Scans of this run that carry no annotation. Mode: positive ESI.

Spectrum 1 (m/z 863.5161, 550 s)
158.9726; 4 | 184.0714; 8 | 200.9566; 4 | 222.8744; 4 | 226.9574; 12 | 242.9546; 4 | 284.9021; 4 | 292.2727; 5 | 295.2433; 4 | 351.2479; 3 | 457.3449; 6 | 536.2303; 3 | 542.2413; 5 | 559.2757; 7 | 744.5525; 3 | 785.4991; 7 | 785.5750; 22 | 786.5203; 6 | 786.5685; 6 | 787.5914; 4 | 792.4948; 4 | 861.4948; 9 | 863.5142; 100

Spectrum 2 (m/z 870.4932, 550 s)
107.0827; 5 | 158.9683; 8 | 184.0762; 15 | 200.9519; 10 | 211.9980; 9 | 226.9571; 9 | 232.9065; 7 | 252.8767; 8 | 352.8282; 5 | 420.8895; 4 | 437.1864; 5 | 498.4310; 4 | 539.4299; 4 | 542.1377; 6 | 542.2554; 100 | 543.0900; 5 | 543.2437; 31 | 544.2523; 7 | 546.2311; 5 | 599.2275; 5 | 683.5308; 4 | 699.4720; 5 | 744.5993; 4 | 768.5523; 4 | 785.4154; 4 | 867.4321; 4 | 870.4954; 90

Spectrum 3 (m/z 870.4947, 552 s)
158.9620; 9 | 162.9131; 4 | 184.0722; 68 | 185.0769; 5 | 197.0831; 3 | 198.1453; 3 | 200.9498; 3 | 212.0001; 5 | 226.9471; 8 | 232.9097; 5 | 252.8728; 4 | 298.9016; 3 | 300.8982; 8 | 320.8647; 4 | 353.2515; 3 | 542.2505; 100 | 543.1968; 7 | 543.2415; 20 | 544.2444; 6 | 547.4390; 3 | 787.6118; 6 | 788.5765; 4 | 811.2970; 3 | 813.5038; 3 | 867.5106; 3 | 868.6342; 3 | 870.4866; 67

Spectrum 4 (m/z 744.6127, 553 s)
121.1050; 4 | 135.0097; 4 | 166.9310; 5 | 167.9857; 5 | 176.1069; 4 | 184.0788; 6 | 185.0767; 4 | 200.9505; 4 | 226.9487; 7 | 270.9734; 4 | 303.1088; 4 | 305.1800; 6 | 335.2105; 4 | 407.3274; 5 | 530.4860; 4 | 558.5066; 4 | 591.4858; 6 | 616.4774; 5 | 617.4766; 10 | 676.4018; 4 | 705.4835; 4 | 711.5630; 4 | 726.4814; 4 | 726.6078; 5 | 741.5518; 5 | 742.5745; 9 | 744.6069; 100

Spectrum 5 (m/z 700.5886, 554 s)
158.9658; 10 | 200.9473; 4 | 215.0776; 3 | 226.9509; 29 | 294.8633; 4 | 294.9429; 3 | 336.8868; 3 | 359.1882; 3 | 542.2580; 3 | 563.4399; 3 | 572.4619; 17 | 573.4557; 5 | 616.4846; 4 | 656.1987; 3 | 697.5222; 5 | 698.4921; 3 | 698.5621; 10 | 700.5878; 100

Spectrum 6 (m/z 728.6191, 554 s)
119.0902; 5 | 142.9407; 5 | 176.9908; 5 | 216.9231; 11 | 226.9341; 7 | 226.9511; 14 | 232.9126; 5 | 274.2179; 5 | 317.9107; 9 | 521.2032; 5 | 685.4161; 12 | 686.4334; 7 | 698.6151; 7 | 725.5283; 7 | 725.5665; 5 | 726.4954; 6 | 728.6139; 100

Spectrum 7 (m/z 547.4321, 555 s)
107.9704; 8 | 158.9698; 11 | 159.9653; 10 | 177.0128; 10 | 200.9553; 9 | 216.9359; 9 | 226.9523; 11 | 293.2400; 8 | 307.2315; 8 | 545.3538; 13 | 545.3977; 33 | 545.4555; 32 | 547.4374; 100

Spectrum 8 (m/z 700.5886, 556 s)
158.9654; 39 | 177.0926; 7 | 216.9208; 10 | 226.9547; 100 | 249.1489; 7 | 294.9429; 8 | 305.2055; 9 | 311.2740; 11 | 359.2004; 7 | 430.9031; 9 | 472.1463; 7 | 572.4600; 14 | 572.4865; 17 | 573.5018; 7 | 697.5039; 8 | 698.4522; 8 | 698.5277; 10 | 698.5791; 9

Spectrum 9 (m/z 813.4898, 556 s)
146.9846; 12 | 184.0757; 42 | 200.9551; 20 | 226.9496; 8 | 268.9293; 4 | 270.9721; 6 | 336.8742; 5 | 336.9317; 6 | 364.8544; 5 | 404.9184; 7 | 472.8945; 4 | 559.2604; 6 | 560.2578; 8 | 561.2740; 4 | 633.4777; 6 | 634.4821; 8 | 742.6468; 7 | 744.6385; 5 | 811.6046; 6 | 813.4991; 100

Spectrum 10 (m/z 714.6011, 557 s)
158.9695; 11 | 163.0885; 7 | 164.9202; 7 | 169.0083; 5 | 200.9607; 6 | 216.9345; 7 | 226.9475; 12 | 232.9073; 6 | 242.9372; 6 | 273.1506; 5 | 373.1966; 5 | 441.1974; 5 | 497.2726; 12 | 498.2726; 4 | 513.3942; 8 | 544.4200; 5 | 579.2889; 5 | 649.5149; 5 | 694.5992; 5 | 696.5710; 5 | 697.6075; 8 | 711.5799; 11 | 712.5829; 30 | 714.5970; 100

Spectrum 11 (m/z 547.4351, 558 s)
134.0175; 12 | 135.0111; 15 | 176.0588; 15 | 216.9171; 14 | 226.8681; 14 | 226.9561; 20 | 516.3853; 18 | 545.3549; 22 | 545.4576; 83 | 547.4365; 100

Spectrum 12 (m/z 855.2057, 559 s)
157.1000; 2 | 158.9667; 3 | 167.0607; 2 | 184.0764; 24 | 200.9560; 2 | 218.9179; 2 | 226.9520; 7 | 227.0210; 2 | 242.9459; 2 | 270.9742; 2 | 284.9872; 2 | 299.0399; 1 | 301.0694; 2 | 310.9254; 3 | 320.8679; 2 | 328.9574; 2 | 355.0709; 3 | 356.0573; 4 | 357.0750; 4 | 359.0287; 2 | 360.0199; 5 | 361.0131; 2 | 373.0820; 3 | 378.9178; 2 | 413.2804; 1 | 429.0812; 2 | 445.1399; 1 | 446.9066; 2 | 447.1100; 2 | 542.2540; 3 | 673.5250; 2 | 787.3427; 2 | 787.4269; 3 | 787.4766; 4 | 788.4565; 2 | 855.2091; 100

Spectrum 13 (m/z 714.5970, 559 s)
135.0069; 5 | 158.9624; 8 | 164.9222; 12 | 176.0605; 6 | 203.1857; 6 | 216.9123; 8 | 226.9478; 9 | 308.2325; 8 | 315.1763; 6 | 371.9386; 6 | 384.8389; 6 | 430.8353; 6 | 439.3481; 7 | 497.2774; 7 | 577.2743; 11 | 578.2794; 6 | 696.5933; 8 | 710.6046; 6 | 711.4871; 18 | 711.5956; 13 | 712.5809; 34 | 714.5962; 100

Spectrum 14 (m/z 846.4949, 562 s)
96.0973; 5 | 148.0051; 11 | 158.9671; 6 | 184.0742; 8 | 186.0514; 6 | 200.9508; 19 | 216.9290; 8 | 226.9364; 5 | 226.9597; 15 | 238.0880; 4 | 252.8659; 6 | 310.9302; 5 | 327.2087; 4 | 335.1220; 5 | 335.2097; 4 | 336.9245; 8 | 346.1282; 4 | 462.8748; 5 | 469.2965; 4 | 484.2406; 9 | 502.2590; 19 | 503.2644; 5 | 514.9100; 4 | 520.2808; 6 | 521.2681; 4 | 540.8931; 4 | 542.1166; 7 | 542.2471; 100 | 543.2574; 41 | 544.2343; 12 | 712.5690; 5 | 714.5898; 4 | 762.5864; 5 | 830.4714; 4 | 844.4436; 9 | 846.4899; 84

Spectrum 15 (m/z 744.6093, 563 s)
128.0544; 5 | 147.0848; 5 | 184.0753; 16 | 200.9550; 58 | 216.9323; 6 | 226.9509; 12 | 270.9774; 14 | 336.9293; 40 | 352.8820; 5 | 404.8509; 7 | 404.9144; 12 | 472.9044; 8 | 526.3988; 5 | 712.6023; 5 | 741.5508; 6 | 741.6169; 6 | 742.5782; 12 | 744.6089; 100

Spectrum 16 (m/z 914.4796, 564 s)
135.0027; 9 | 146.9824; 8 | 184.0714; 6 | 200.9583; 21 | 211.9980; 6 | 216.9270; 6 | 221.1046; 5 | 226.9555; 20 | 268.0112; 6 | 300.8920; 5 | 310.9322; 10 | 320.8658; 5 | 336.9098; 12 | 378.9034; 6 | 396.9272; 6 | 404.9221; 8 | 420.8855; 11 | 435.2535; 5 | 446.8847; 6 | 465.3924; 5 | 472.9039; 5 | 516.9508; 7 | 524.3214; 7 | 542.1790; 5 | 542.2518; 43 | 543.2524; 25 | 544.2499; 7 | 781.2593; 5 | 793.6696; 6 | 845.3243; 5 | 845.4734; 7 | 846.3997; 22 | 846.4888; 100 | 847.4949; 70 | 848.4594; 12 | 848.5044; 17

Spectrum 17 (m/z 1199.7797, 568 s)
216.9262; 1 | 219.1656; 1 | 226.9388; 2 | 336.9259; 1 | 356.0855; 1 | 429.0625; 1 | 503.0971; 2 | 652.8912; 1 | 750.6124; 2 | 760.8410; 1 | 796.4957; 2 | 842.4540; 1 | 921.5833; 2 | 938.4576; 2 | 1197.7560; 5 | 1199.7843; 100

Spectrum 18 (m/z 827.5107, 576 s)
148.0089; 20 | 150.0302; 5 | 158.9677; 8 | 181.0870; 5 | 184.0737; 21 | 190.9296; 5 | 200.9525; 17 | 216.9214; 27 | 218.9201; 6 | 226.9520; 55 | 230.0484; 7 | 278.2996; 6 | 298.9645; 6 | 336.9224; 8 | 352.8105; 6 | 352.9050; 10 | 354.9051; 10 | 362.9315; 16 | 420.8635; 8 | 420.8970; 12 | 421.8945; 5 | 484.2562; 17 | 485.2182; 9 | 502.2286; 7 | 503.2599; 9 | 520.2845; 5 | 526.2505; 9 | 559.2535; 6 | 675.3738; 5 | 760.5997; 5 | 825.6046; 6 | 827.5153; 100

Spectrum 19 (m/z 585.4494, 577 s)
155.0912; 5 | 158.9670; 31 | 180.9008; 7 | 184.8929; 8 | 200.9422; 7 | 216.9099; 7 | 226.9511; 23 | 244.9688; 11 | 282.2800; 5 | 283.2435; 6 | 515.4430; 6 | 529.3417; 7 | 529.4050; 10 | 530.3842; 7 | 585.4492; 100

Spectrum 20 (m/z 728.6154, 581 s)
120.9681; 6 | 135.0026; 7 | 158.9686; 7 | 200.9553; 6 | 216.9225; 11 | 218.9194; 14 | 226.9544; 24 | 252.8772; 8 | 272.9753; 6 | 317.8704; 7 | 349.1907; 10 | 353.2648; 6 | 390.9116; 9 | 442.9156; 8 | 471.3366; 6 | 476.9135; 8 | 526.3882; 6 | 600.4087; 7 | 600.5007; 13 | 601.5040; 7 | 658.5881; 8 | 659.4928; 7 | 685.4260; 23 | 686.4503; 11 | 726.6008; 9 | 728.6061; 100

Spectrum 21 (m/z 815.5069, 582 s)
105.1181; 6 | 135.0095; 8 | 158.9709; 8 | 184.0731; 39 | 185.0768; 12 | 200.9541; 34 | 216.9259; 18 | 226.9238; 6 | 226.9515; 31 | 227.9612; 9 | 243.9514; 9 | 270.9778; 24 | 294.9447; 7 | 310.9336; 5 | 312.0544; 5 | 336.9468; 8 | 352.9202; 6 | 404.9143; 13 | 410.8684; 5 | 447.8995; 7 | 472.8918; 7 | 559.2750; 20 | 560.2609; 5 | 676.5811; 13 | 682.8755; 5 | 703.4430; 7 | 739.5829; 15 | 813.4839; 9 | 813.6141; 5 | 815.5087; 100

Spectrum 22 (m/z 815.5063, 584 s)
135.0061; 8 | 142.9248; 4 | 158.9683; 7 | 184.0766; 53 | 192.9112; 4 | 200.9520; 29 | 202.9665; 4 | 216.9233; 10 | 226.9495; 23 | 269.9953; 3 | 270.9830; 17 | 328.9267; 4 | 336.9285; 7 | 338.9550; 3 | 352.8784; 4 | 359.3015; 3 | 374.7429; 4 | 404.9066; 6 | 410.7853; 4 | 430.9277; 3 | 559.2585; 16 | 560.2619; 7 | 608.8642; 3 | 633.5154; 3 | 676.5804; 20 | 677.5823; 10 | 695.5707; 4 | 703.4553; 5 | 739.5818; 9 | 745.5714; 4 | 812.5766; 4 | 813.4827; 4 | 815.5052; 100

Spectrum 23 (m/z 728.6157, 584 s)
158.9641; 8 | 190.9175; 5 | 200.9501; 6 | 216.9214; 9 | 226.9469; 16 | 228.9591; 5 | 353.2457; 7 | 600.4326; 6 | 600.5038; 16 | 601.4908; 6 | 602.4886; 5 | 656.5504; 5 | 685.4397; 25 | 686.4144; 6 | 728.6159; 100

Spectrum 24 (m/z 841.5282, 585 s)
135.0085; 4 | 142.9356; 3 | 149.0981; 3 | 158.9611; 5 | 162.0374; 3 | 184.0721; 10 | 200.9587; 9 | 206.8976; 4 | 209.1372; 3 | 216.9045; 3 | 226.8846; 3 | 226.9511; 59 | 227.9511; 4 | 228.9544; 3 | 294.9238; 4 | 336.9275; 7 | 362.8675; 4 | 362.9250; 17 | 368.8870; 4 | 373.2078; 3 | 404.9120; 3 | 412.8353; 3 | 430.9138; 8 | 476.1354; 3 | 542.1920; 3 | 542.2459; 5 | 559.2660; 17 | 560.2676; 6 | 561.2775; 4 | 577.2894; 3 | 676.5779; 5 | 703.5483; 3 | 730.4943; 3 | 731.5089; 3 | 839.4557; 4 | 841.5259; 100

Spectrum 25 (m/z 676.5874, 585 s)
135.0032; 14 | 158.9655; 18 | 200.9533; 100 | 226.9513; 14 | 243.9525; 5 | 270.9774; 13 | 274.2580; 6 | 277.8711; 5 | 279.1828; 8 | 294.9437; 9 | 336.9248; 7 | 406.9596; 6 | 463.3021; 5 | 482.9178; 7 | 502.0615; 6 | 571.4566; 8 | 673.4887; 7 | 673.5324; 11 | 674.5378; 9 | 674.6060; 6 | 676.5872; 90

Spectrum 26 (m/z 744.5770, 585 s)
134.9968; 6 | 158.9638; 6 | 184.0742; 7 | 200.9232; 4 | 200.9534; 38 | 218.9168; 4 | 226.9467; 14 | 252.8572; 3 | 270.9730; 8 | 288.2264; 3 | 336.9343; 9 | 404.9225; 4 | 430.8958; 4 | 439.3532; 4 | 473.9020; 4 | 676.5885; 100 | 677.4029; 6 | 677.4741; 6 | 677.5778; 50 | 678.5840; 7 | 698.5613; 6 | 712.5478; 4 | 742.6234; 6

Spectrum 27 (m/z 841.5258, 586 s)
142.9364; 5 | 158.9633; 13 | 184.0815; 6 | 200.9474; 8 | 226.9536; 57 | 227.9537; 7 | 229.0024; 3 | 229.1997; 2 | 294.9163; 2 | 294.9420; 4 | 325.2159; 2 | 362.9199; 6 | 366.8796; 2 | 368.9187; 3 | 373.2030; 5 | 430.8842; 3 | 430.9107; 4 | 542.2565; 3 | 542.2955; 3 | 559.2709; 9 | 560.2679; 3 | 676.5702; 2 | 703.4790; 2 | 721.5609; 2 | 729.4811; 8 | 771.4523; 3 | 773.5259; 3 | 797.4717; 4 | 839.4376; 2 | 841.5212; 100

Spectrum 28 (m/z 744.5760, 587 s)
132.9873; 3 | 158.9738; 4 | 164.0173; 3 | 184.0741; 5 | 191.1521; 4 | 200.9544; 43 | 216.9320; 4 | 218.9140; 6 | 226.9534; 6 | 227.9549; 3 | 270.9827; 10 | 336.9180; 11 | 404.9069; 5 | 676.4232; 5 | 676.4805; 8 | 676.5873; 100 | 677.4886; 5 | 677.5842; 56 | 678.5297; 4 | 678.5956; 17 | 698.5592; 3 | 699.5488; 3 | 700.6198; 3 | 712.5891; 8 | 741.5737; 4

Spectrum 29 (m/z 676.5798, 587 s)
134.9924; 5 | 158.9601; 9 | 200.9565; 100 | 226.9506; 7 | 268.9466; 6 | 270.9697; 6 | 336.9112; 15 | 489.4216; 5 | 543.3889; 4 | 573.4423; 5 | 607.3646; 5 | 673.5425; 9 | 674.5190; 10 | 674.5824; 7 | 676.5805; 95

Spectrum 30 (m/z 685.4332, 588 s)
685.1401; 1 | 685.4328; 100

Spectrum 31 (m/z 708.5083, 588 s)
135.0048; 4 | 151.0833; 3 | 200.9502; 16 | 226.9475; 6 | 271.9749; 3 | 385.1541; 3 | 439.1530; 6 | 439.2065; 33 | 440.1952; 3 | 495.1047; 4 | 495.2639; 89 | 496.2686; 31 | 497.2498; 6 | 538.5985; 3 | 551.1887; 6 | 551.3275; 100 | 552.3311; 42 | 553.3394; 11 | 607.1622; 3 | 607.2484; 6 | 607.3061; 10 | 607.3910; 88 | 608.3935; 38 | 609.3708; 6 | 609.4065; 6 | 638.5060; 5 | 638.5510; 7 | 663.3279; 8 | 663.4434; 62 | 664.4603; 34 | 665.4713; 6 | 705.5026; 3

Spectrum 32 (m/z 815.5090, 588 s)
134.0252; 2 | 151.0807; 3 | 153.1429; 27 | 155.0847; 5 | 158.9678; 3 | 184.0778; 37 | 200.9501; 10 | 216.9274; 4 | 222.9871; 2 | 226.9507; 8 | 270.9744; 6 | 336.9318; 7 | 404.9235; 2 | 420.8884; 3 | 500.4061; 2 | 559.2719; 10 | 560.2513; 2 | 676.4781; 4 | 676.5170; 7 | 676.5858; 30 | 677.4692; 2 | 677.5754; 18 | 678.4798; 3 | 678.5906; 6 | 685.4471; 11 | 686.3226; 3 | 686.4409; 5 | 687.4138; 3 | 687.6083; 2 | 721.5436; 3 | 721.5948; 4 | 739.4760; 2 | 739.5667; 5 | 767.4762; 3 | 813.4924; 3 | 815.5090; 100

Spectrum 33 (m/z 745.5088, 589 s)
173.0256; 6 | 184.0728; 6 | 200.7713; 5 | 200.9499; 34 | 201.1473; 5 | 202.9708; 10 | 226.9461; 21 | 270.9807; 11 | 336.9181; 17 | 338.9536; 5 | 347.1848; 8 | 359.2291; 5 | 402.3477; 6 | 404.9056; 8 | 549.2014; 5 | 552.3238; 6 | 676.5812; 100 | 677.5295; 18 | 677.6011; 44 | 678.5925; 17 | 679.5963; 7 | 685.2379; 6 | 685.2963; 8 | 685.4315; 33 | 686.3209; 11 | 686.4438; 22 | 698.5739; 7 | 742.7070; 7 | 743.5541; 6

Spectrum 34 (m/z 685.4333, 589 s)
685.4334; 100

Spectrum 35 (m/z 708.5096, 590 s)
200.9514; 8 | 226.9424; 5 | 290.2485; 3 | 439.2050; 15 | 495.2659; 85 | 496.1771; 6 | 496.2687; 33 | 497.2755; 5 | 551.1777; 5 | 551.3275; 100 | 552.3289; 33 | 553.3310; 8 | 607.2599; 6 | 607.3917; 81 | 608.3966; 24 | 609.3997; 9 | 639.5630; 3 | 663.4504; 42 | 664.3546; 4 | 664.4191; 13 | 664.4651; 18 | 665.4143; 3 | 665.4595; 4 | 708.5114; 11

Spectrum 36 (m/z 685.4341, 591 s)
685.4332; 100

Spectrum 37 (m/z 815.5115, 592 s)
151.0883; 2 | 152.1004; 2 | 153.1093; 2 | 153.1408; 11 | 158.9461; 2 | 158.9711; 4 | 159.0012; 3 | 184.0363; 2 | 184.0763; 29 | 200.9363; 5 | 200.9571; 8 | 226.9522; 10 | 240.0993; 2 | 270.9742; 4 | 336.9090; 3 | 336.9342; 4 | 404.9220; 2 | 472.9109; 3 | 544.2564; 2 | 559.2350; 7 | 676.5492; 5 | 676.5933; 5 | 677.5188; 3 | 677.5860; 9 | 678.5757; 3 | 682.5695; 5 | 683.5859; 2 | 685.4286; 3 | 686.4279; 7 | 687.4449; 2 | 696.5328; 3 | 721.5820; 3 | 739.5508; 5 | 739.5819; 6 | 813.5098; 3 | 815.5104; 100

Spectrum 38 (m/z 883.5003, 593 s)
158.9663; 13 | 200.9563; 10 | 216.9240; 18 | 217.1059; 9 | 218.2128; 5 | 218.9165; 4 | 226.9129; 11 | 226.9559; 37 | 270.9802; 16 | 336.9051; 7 | 362.9287; 8 | 378.8944; 5 | 404.9277; 5 | 472.8901; 7 | 473.9135; 4 | 474.9309; 5 | 528.0604; 4 | 559.2678; 7 | 614.5275; 5 | 635.8695; 4 | 676.5835; 7 | 680.5895; 4 | 694.7747; 5 | 746.5276; 4 | 813.5074; 5 | 815.4230; 23 | 815.5156; 100 | 816.4390; 14 | 816.5164; 53 | 817.4081; 5 | 817.4955; 21 | 818.4353; 5 | 818.5287; 10 | 883.5095; 6

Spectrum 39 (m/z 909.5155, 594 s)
124.0897; 8 | 125.1296; 4 | 158.9610; 12 | 169.0505; 5 | 200.9558; 12 | 216.9267; 7 | 226.9189; 10 | 226.9501; 64 | 243.9515; 5 | 249.1525; 6 | 250.1826; 8 | 264.2281; 5 | 294.9363; 11 | 299.0717; 5 | 331.9004; 5 | 350.2043; 4 | 362.8606; 10 | 362.9069; 19 | 362.9322; 19 | 404.8969; 6 | 430.9185; 26 | 474.9894; 4 | 498.8940; 11 | 559.2660; 7 | 560.2461; 5 | 561.2985; 5 | 634.8536; 4 | 707.5067; 6 | 841.3597; 5 | 841.5248; 100 | 842.3660; 8 | 842.4503; 18 | 842.5225; 70 | 842.6298; 5 | 843.5130; 23 | 844.5309; 8

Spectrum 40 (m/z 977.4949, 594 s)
158.9638; 28 | 200.9528; 9 | 226.8735; 7 | 226.9091; 8 | 226.9534; 67 | 294.9305; 9 | 316.2363; 6 | 319.1481; 5 | 336.9270; 9 | 352.9021; 7 | 362.9247; 24 | 371.1639; 6 | 430.9072; 22 | 431.9277; 6 | 437.2010; 8 | 455.1855; 6 | 472.9039; 7 | 542.2589; 5 | 547.9456; 6 | 566.8659; 9 | 567.9045; 6 | 771.4753; 6 | 827.5003; 5 | 840.5026; 6 | 841.3657; 6 | 841.5237; 100 | 842.3638; 7 | 842.5264; 48 | 843.3830; 5 | 843.5304; 25 | 844.5150; 6 | 909.7926; 13 | 910.8200; 6 | 977.4906; 8

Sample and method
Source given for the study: animalia
Instrument: maXis
Preparation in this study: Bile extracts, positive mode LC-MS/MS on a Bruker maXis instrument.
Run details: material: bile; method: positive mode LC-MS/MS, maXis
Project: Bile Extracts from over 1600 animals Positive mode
